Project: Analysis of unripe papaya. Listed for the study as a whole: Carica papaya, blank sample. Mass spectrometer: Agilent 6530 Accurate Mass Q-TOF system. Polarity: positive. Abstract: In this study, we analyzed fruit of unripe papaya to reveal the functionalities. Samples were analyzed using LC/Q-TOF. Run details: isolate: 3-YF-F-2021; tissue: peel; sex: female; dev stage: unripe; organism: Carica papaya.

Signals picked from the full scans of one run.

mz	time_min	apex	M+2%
131.932	0.11	1.5e3	-
100.931	0.16	1.5e3	-
126.965	0.19	1.4e3	-
97.932	0.20	1.2e3	-
98.962	0.21	1.7e3	-
172.964	0.21	1.2e3	-
128.952	0.21	2.5e3	-
223.986	0.21	1.3e3	-
121.138	0.22	1.5e3	-
139.973	0.22	1.3e3	-
175.017	0.23	1.5e3	-
154.969	0.23	2.2e3	-
98.965	0.24	1.5e3	-
143.960	0.24	1.3e3	-
172.968	0.24	1.2e3	-
97.934	0.25	1.3e3	-
157.966	0.26	1.8e3	-
139.972	0.27	1.5e3	-
112.961	0.27	1.5e3	-
100.932	0.28	1.3e3	-
114.981	0.32	1.7e3	-
139.967	0.33	1.6e3	-
98.965	0.36	1.8e3	-
112.958	0.36	2.1e3	-
122.053	0.36	2.8e3	-
154.968	0.38	2.0e3	-
103.956	0.38	1.8e3	-
125.965	0.39	1.8e3	-
143.035	0.39	1.2e3	-
199.998	0.39	1.7e3	-
125.968	0.39	1.4e3	-
178.990	0.39	1.2e3	-
159.969	0.40	1.2e3	-
139.966	0.41	1.5e3	-
143.958	0.41	1.4e3	-
154.968	0.46	1.9e3	-
100.937	0.47	1.5e3	-
139.971	0.48	1.2e3	-
142.962	0.49	1.9e3	-
139.964	0.52	1.3e3	-
